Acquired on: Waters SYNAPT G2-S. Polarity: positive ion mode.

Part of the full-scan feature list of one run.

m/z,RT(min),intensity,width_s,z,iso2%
697.442,9.39,1.4e4,23,-,-
811.507,9.39,1.4e4,72,-,-
621.387,9.39,1.3e4,56,-,-
670.421,9.39,1.2e4,51,-,-
655.412,9.39,1.2e4,43,-,-
133.086,9.39,9.5e3,83,-,-
742.454,9.39,6.7e3,30,-,-
191.128,9.39,5.8e3,78,-,-
686.441,9.48,2.5e4,26,-,-
746.469,9.48,1.8e4,68,-,-
653.408,9.48,1.3e4,68,-,-
704.445,9.48,1.3e4,48,2,-
832.536,9.48,1.3e4,53,-,-
720.446,9.48,1.3e4,46,2,-
693.440,9.48,1.2e4,86,-,-
741.470,9.48,1.1e4,39,-,-
642.398,9.48,1.1e4,25,-,-
786.495,9.48,1.1e4,65,-,-
751.488,9.48,9.4e3,51,-,-
715.439,9.48,8.1e3,39,-,-
633.393,9.48,7.4e3,56,-,-
147.102,9.48,6.3e3,73,-,-
704.771,9.48,6.2e3,73,-,-
610.379,9.48,6.1e3,25,-,-
737.473,9.54,2.2e4,56,-,-
664.431,9.54,2.0e4,26,-,-
768.477,9.54,1.6e4,56,1,-
672.418,9.54,1.6e4,39,-,-
805.508,9.54,1.5e4,43,1,57
810.519,9.54,1.4e4,39,-,-
689.431,9.54,1.4e4,51,-,-
777.499,9.54,1.4e4,60,-,-
792.500,9.54,1.3e4,60,-,-
787.496,9.54,1.2e4,55,-,-
691.431,9.54,1.2e4,73,2,-
747.463,9.54,1.2e4,68,-,-
675.425,9.54,1.2e4,51,-,-
744.474,9.54,1.2e4,86,2,-
819.516,9.54,1.2e4,69,-,-
751.478,9.54,1.1e4,94,-,-
794.493,9.54,1.1e4,63,-,-
650.409,9.54,1.1e4,47,-,-
802.503,9.54,1.0e4,81,-,-
800.495,9.54,1.0e4,26,2,-
713.434,9.54,9.3e3,43,-,-
822.513,9.54,9.2e3,63,-,-
733.448,9.54,8.5e3,39,-,-
627.389,9.54,8.2e3,26,-,-
647.410,9.54,7.3e3,39,-,-
701.031,9.54,7.2e3,25,-,-
760.583,9.54,7.1e3,51,-,-
809.497,9.54,7.0e3,39,-,-
684.421,9.54,7.0e3,44,-,-
680.619,9.54,6.3e3,39,-,-
735.958,9.54,6.2e3,35,-,-
618.384,9.54,5.6e3,65,-,-
679.426,9.62,1.9e4,39,2,-
738.463,9.62,1.9e4,81,-,-
695.431,9.62,1.9e4,38,1,-
698.434,9.62,1.8e4,35,2,-
709.440,9.62,1.8e4,73,1,-
788.502,9.62,1.8e4,25,-,-
721.447,9.62,1.8e4,44,-,-
720.454,9.62,1.7e4,60,2,-
730.458,9.62,1.6e4,39,2,-
711.451,9.62,1.6e4,47,-,-
748.470,9.62,1.6e4,64,-,-
674.421,9.62,1.6e4,48,-,-
777.483,9.62,1.6e4,44,-,-
692.429,9.62,1.5e4,51,-,-
779.485,9.62,1.5e4,51,-,-
771.490,9.62,1.5e4,39,-,-
722.458,9.62,1.5e4,30,-,-
752.475,9.62,1.5e4,68,-,-
699.434,9.62,1.3e4,43,-,-
770.491,9.62,1.3e4,56,-,-
654.403,9.62,1.3e4,30,-,-
780.488,9.62,1.3e4,56,-,-
686.424,9.62,1.2e4,38,2,-
818.512,9.62,1.2e4,51,2,-
682.431,9.62,1.1e4,21,-,-
693.451,9.62,1.1e4,53,-,-
745.966,9.62,1.1e4,47,2,-
715.463,9.62,1.0e4,21,-,-
765.471,9.62,1.0e4,44,-,-
762.466,9.62,1.0e4,21,-,-
848.539,9.62,9.7e3,60,-,-
647.401,9.62,9.4e3,73,-,-
754.460,9.62,9.0e3,43,-,-
707.458,9.62,8.9e3,39,-,-
844.529,9.62,8.8e3,55,-,-
768.276,9.62,8.8e3,35,-,-
730.251,9.62,8.7e3,47,-,-
797.002,9.62,8.6e3,51,-,-
707.950,9.62,8.5e3,51,-,-
814.513,9.62,8.3e3,77,-,-
714.775,9.62,8.3e3,56,-,-
628.389,9.62,8.3e3,48,-,-
681.438,9.62,8.1e3,30,-,-
638.402,9.62,8.0e3,51,-,-
839.537,9.62,7.9e3,75,-,-
692.593,9.62,7.8e3,34,-,-
713.946,9.62,7.7e3,39,-,-
661.074,9.62,7.6e3,21,3,-
773.995,9.62,7.4e3,21,-,-
754.486,9.62,7.3e3,44,-,-
730.649,9.62,7.2e3,26,-,-
800.298,9.62,7.1e3,25,-,-
824.523,9.62,7.1e3,48,-,-
669.011,9.62,6.8e3,30,-,-
768.077,9.62,6.7e3,35,-,-
683.221,9.62,6.3e3,39,-,-
718.783,9.62,6.2e3,81,3,-
763.808,9.62,6.2e3,48,-,-
834.021,9.62,6.2e3,51,2,-
707.600,9.62,6.1e3,39,-,-
666.426,9.62,6.0e3,42,-,-
841.029,9.62,5.9e3,25,-,-
708.778,9.62,5.9e3,44,-,-
733.050,9.62,5.6e3,16,-,-
710.262,9.62,5.5e3,39,-,-
742.962,9.62,5.4e3,43,-,-
756.661,9.62,5.4e3,25,-,-
724.450,9.69,2.3e4,44,1,67
723.455,9.69,1.9e4,47,-,-
701.439,9.69,1.6e4,34,2,-
733.461,9.69,1.6e4,37,-,-
774.484,9.69,1.6e4,44,2,-
685.425,9.69,1.6e4,42,-,-
826.520,9.69,1.6e4,43,-,-
755.476,9.69,1.5e4,35,-,-
742.470,9.69,1.5e4,77,-,-
778.490,9.69,1.4e4,25,-,-
750.470,9.69,1.4e4,35,-,-
766.493,9.69,1.4e4,30,-,-
759.474,9.69,1.4e4,51,1,82
841.522,9.69,1.4e4,51,-,-
795.513,9.69,1.3e4,34,-,-
734.454,9.69,1.3e4,35,-,-
740.465,9.69,1.3e4,51,-,-
716.450,9.69,1.3e4,44,2,-
703.435,9.69,1.3e4,53,-,-
793.497,9.69,1.2e4,51,2,-
639.395,9.69,1.2e4,39,-,-
744.462,9.69,1.2e4,68,-,-
799.507,9.69,1.2e4,68,-,-
825.526,9.69,1.1e4,68,-,-
835.522,9.69,1.1e4,43,1,95
657.408,9.69,1.1e4,42,2,-
668.411,9.69,1.1e4,25,-,-
648.400,9.69,9.4e3,51,-,-
708.945,9.69,9.3e3,37,-,-
662.408,9.69,9.3e3,34,-,-
678.415,9.69,9.1e3,60,-,-
707.431,9.69,8.9e3,60,-,-
694.933,9.69,8.8e3,64,-,-
789.994,9.69,8.7e3,51,2,-
847.527,9.69,8.6e3,56,-,-
827.508,9.69,8.0e3,39,-,-
808.508,9.69,7.8e3,73,-,-
727.955,9.69,7.7e3,43,2,-
653.736,9.69,7.5e3,34,-,-
621.885,9.69,7.4e3,38,-,-
705.102,9.69,7.3e3,30,3,-
717.108,9.69,7.3e3,42,3,-
734.281,9.69,7.0e3,68,-,-
760.495,9.69,6.9e3,35,-,-
660.426,9.69,6.7e3,35,-,-
677.618,9.69,6.7e3,42,-,-
726.260,9.69,6.6e3,25,-,-
678.245,9.69,6.6e3,34,-,-
700.099,9.69,6.5e3,65,-,-
745.060,9.69,6.5e3,30,-,-
790.511,9.69,6.2e3,81,-,-
722.860,9.69,5.9e3,60,-,-
753.469,9.75,2.0e4,65,-,-
712.442,9.75,1.6e4,35,-,-
762.479,9.75,1.6e4,60,1,89
705.448,9.75,1.5e4,44,-,-
706.443,9.75,1.5e4,77,-,-
741.457,9.75,1.5e4,44,2,-
677.422,9.75,1.4e4,30,-,-
735.460,9.75,1.3e4,84,-,-
829.518,9.75,1.2e4,37,1,65
734.462,9.75,1.2e4,30,-,-
665.410,9.75,1.2e4,43,-,-
812.502,9.75,1.1e4,51,-,-
664.418,9.75,1.1e4,39,-,-
719.443,9.75,1.1e4,39,2,-
689.422,9.75,1.1e4,39,-,-
645.399,9.75,1.1e4,56,-,-
713.455,9.75,1.1e4,77,-,-
663.409,9.75,1.1e4,65,-,-
736.454,9.75,1.0e4,44,-,-
714.459,9.75,1.0e4,77,-,-
669.419,9.75,9.9e3,73,-,-
706.838,9.75,9.1e3,30,-,-
803.499,9.75,8.8e3,73,-,-
762.272,9.75,8.7e3,51,-,-
624.385,9.75,8.4e3,17,-,-
724.247,9.75,8.4e3,47,-,-
670.912,9.75,8.3e3,48,-,-
687.924,9.75,8.2e3,81,-,-
815.523,9.75,8.1e3,46,-,-
722.271,9.75,8.1e3,39,-,-
709.770,9.75,7.1e3,30,-,-
753.665,9.75,7.1e3,38,-,-
772.892,9.75,6.7e3,17,-,-
719.776,9.75,6.4e3,39,-,-
764.284,9.75,6.3e3,34,-,-
751.979,9.75,6.2e3,44,-,-
721.282,9.75,6.1e3,80,-,-
704.033,9.75,5.9e3,47,-,-
718.641,9.75,5.9e3,35,-,-
782.491,9.83,1.5e4,39,2,-
781.498,9.83,1.5e4,69,-,-
743.474,9.83,1.5e4,48,-,-
756.469,9.83,1.4e4,47,2,-
676.427,9.83,1.4e4,39,-,-
687.430,9.83,1.4e4,26,-,-
718.442,9.83,1.3e4,47,-,-
747.470,9.83,1.3e4,59,-,-
668.417,9.83,1.2e4,68,-,-
820.512,9.83,1.2e4,51,-,-
667.422,9.83,1.2e4,30,-,-
800.506,9.83,1.0e4,38,-,-
765.479,9.83,1.0e4,34,-,-
760.971,9.83,8.8e3,72,2,-
672.919,9.83,8.7e3,55,-,-
722.466,9.83,8.6e3,119,-,-
734.868,9.83,8.5e3,21,-,-
695.097,9.83,8.0e3,55,-,-
777.081,9.83,7.4e3,54,-,-
765.271,9.83,7.3e3,60,-,-
630.393,9.83,6.9e3,43,-,-
712.270,9.83,6.7e3,30,-,-
782.686,9.83,6.7e3,52,-,-
723.057,9.83,6.5e3,26,-,-
712.106,9.83,6.3e3,30,-,-
699.843,9.83,6.3e3,34,-,-
697.432,9.89,1.4e4,39,2,-
718.451,9.89,1.4e4,48,2,-
715.446,9.89,1.3e4,47,-,-
749.471,9.89,1.3e4,51,-,-
706.438,9.89,1.2e4,73,-,-
791.489,9.89,1.0e4,47,-,-
737.463,9.89,9.1e3,72,2,-
707.268,9.89,8.2e3,50,-,-
697.635,9.89,7.8e3,47,-,-
828.529,9.89,7.8e3,43,-,-
763.470,9.89,7.7e3,77,2,-
697.835,9.89,7.6e3,39,-,-
765.081,9.89,7.4e3,47,-,-
785.686,9.89,7.1e3,51,-,-
759.979,9.89,7.0e3,25,-,-
692.026,9.89,6.1e3,46,-,-
725.865,9.89,5.8e3,47,-,-
773.682,9.89,5.2e3,33,-,-
788.493,9.98,1.3e4,33,-,-
682.423,9.98,1.2e4,30,2,-
690.428,9.98,1.1e4,86,-,-
784.502,9.98,1.0e4,60,-,-
782.566,9.98,9.9e3,25,-,-
813.514,9.98,9.4e3,114,-,-
690.254,9.98,9.0e3,55,-,-
710.457,9.98,8.6e3,68,-,-
712.640,9.98,7.9e3,42,-,-
718.245,9.98,7.3e3,22,-,-
770.479,9.98,7.1e3,55,-,-
728.953,9.98,6.3e3,51,-,-
654.414,9.98,5.7e3,35,-,-
755.081,9.98,5.7e3,59,-,-
737.272,9.98,5.0e3,26,-,-
780.311,9.98,4.9e3,59,-,-
776.485,10.04,1.4e4,65,-,-
700.438,10.04,1.3e4,89,-,-
671.422,10.04,9.7e3,26,-,-
736.479,10.04,9.2e3,51,-,-
822.523,10.04,9.2e3,59,-,-
766.484,10.04,8.3e3,25,-,-
738.660,10.04,8.0e3,42,-,-
665.421,10.04,7.8e3,38,-,-
703.640,10.04,7.2e3,38,-,-
732.258,10.04,5.8e3,29,-,-
785.494,10.12,1.2e4,94,2,-
662.415,10.12,1.0e4,42,-,-
720.853,10.12,8.8e3,29,-,-
720.060,10.12,7.9e3,21,-,-
716.443,10.12,7.5e3,29,-,-
721.046,10.12,7.3e3,42,-,-
759.492,10.12,7.1e3,47,-,-
846.532,10.12,7.0e3,71,-,-
758.285,10.12,7.0e3,21,-,-
757.884,10.12,6.8e3,58,-,-
836.536,10.12,6.4e3,46,-,-
728.868,10.12,6.2e3,21,-,-
730.061,10.12,6.1e3,42,-,-
762.468,10.12,6.1e3,54,-,-
797.098,10.12,6.0e3,34,-,-
695.028,10.12,5.2e3,42,-,-
732.464,10.18,1.0e4,24,2,-
701.435,10.18,1.0e4,55,-,-
817.515,10.18,9.0e3,77,-,-
749.278,10.18,7.4e3,29,-,-
741.271,10.18,6.6e3,45,-,-
741.657,10.18,6.5e3,54,-,-
667.429,10.18,5.7e3,33,-,-
778.498,10.24,1.1e4,47,-,-
716.459,10.24,7.8e3,30,-,-
816.524,10.24,5.1e3,67,-,-
740.473,10.33,9.0e3,55,-,-
712.451,10.33,8.8e3,50,-,-
703.444,10.33,8.0e3,58,-,-
765.477,10.33,6.4e3,29,-,-
660.414,10.33,6.2e3,33,2,-
739.280,10.33,6.1e3,17,-,-
723.856,10.33,5.7e3,17,-,-
685.438,10.33,5.7e3,29,-,-
645.407,10.33,5.6e3,50,-,-
698.448,10.33,5.1e3,51,-,-
744.264,10.33,4.5e3,79,-,-
631.392,10.33,4.0e3,41,-,-
750.800,10.33,4.0e3,21,-,-
694.435,10.39,1.1e4,77,-,-
756.481,10.39,8.9e3,29,-,-
717.457,10.39,7.8e3,38,-,-
736.461,10.39,6.2e3,29,-,-
770.681,10.39,5.1e3,55,-,-
735.652,10.39,4.7e3,26,-,-
689.265,10.39,4.2e3,58,2,-
714.851,10.39,4.2e3,53,-,-
688.629,10.39,4.0e3,24,-,-
813.524,10.39,3.6e3,33,-,-
740.274,10.39,3.1e3,34,-,-
772.493,10.47,7.9e3,34,-,-
773.293,10.47,6.8e3,17,-,-
840.532,10.47,5.6e3,46,-,-
682.926,10.47,5.3e3,21,-,-
756.493,10.47,5.1e3,46,-,-
738.453,10.47,4.4e3,58,1,-
705.848,10.47,4.2e3,21,-,-
802.521,10.47,3.9e3,33,-,-
725.465,10.53,7.7e3,45,-,-
759.481,10.53,7.0e3,24,2,-
733.477,10.53,6.7e3,34,1,-
779.496,10.53,6.6e3,34,1,-
794.507,10.53,6.0e3,53,-,-
704.271,10.53,6.0e3,26,-,-
695.454,10.53,5.6e3,17,-,-
659.413,10.53,5.4e3,29,-,-
700.449,10.53,5.0e3,53,-,-
765.498,10.53,4.7e3,26,-,-
688.830,10.53,4.7e3,33,-,-
707.105,10.53,4.3e3,24,-,-
733.286,10.53,4.3e3,50,-,-
675.254,10.53,4.1e3,21,-,-
781.300,10.53,4.1e3,26,-,-
648.406,10.53,4.0e3,24,-,-
782.291,10.53,3.9e3,58,-,-
729.861,10.53,3.9e3,24,-,-
680.090,10.53,3.9e3,24,-,-
802.903,10.53,3.8e3,26,-,-
713.613,10.53,3.7e3,21,-,-
720.953,10.53,3.4e3,24,-,-
696.450,10.61,8.7e3,50,-,-
738.472,10.61,6.4e3,43,-,-
801.508,10.61,6.0e3,21,-,-
689.439,10.61,5.9e3,29,-,-
767.681,10.61,5.8e3,38,-,-
727.472,10.61,5.7e3,46,-,-
681.434,10.61,5.4e3,63,-,-
769.499,10.61,5.4e3,29,-,-
735.263,10.61,5.2e3,24,-,-
747.070,10.61,5.2e3,21,-,-
696.935,10.61,5.1e3,50,-,-
755.675,10.61,5.0e3,43,-,-
758.467,10.61,5.0e3,34,-,-
745.465,10.61,4.9e3,55,-,-
748.297,10.61,4.5e3,46,-,-
784.104,10.61,4.3e3,21,-,-
785.096,10.61,4.0e3,21,-,-
735.065,10.61,3.9e3,26,-,-
706.273,10.61,3.6e3,34,-,-
728.620,10.61,3.3e3,63,-,-
735.669,10.61,3.1e3,24,-,-
758.568,10.67,1.1e4,26,-,-
780.548,10.67,8.1e3,26,1,-
661.424,10.67,5.6e3,43,-,-
754.484,10.67,5.1e3,65,-,-
755.877,10.67,4.4e3,26,-,-
678.438,10.67,4.3e3,41,-,-
748.485,10.67,4.1e3,55,-,-
636.393,10.67,4.1e3,58,-,-
692.258,10.67,3.8e3,58,-,-
785.507,10.67,3.7e3,16,-,-
716.860,10.67,3.6e3,21,-,-
847.543,10.67,3.3e3,33,-,-
675.425,10.73,5.5e3,54,-,-
705.455,10.73,4.8e3,38,-,-
729.661,10.73,4.6e3,29,-,-
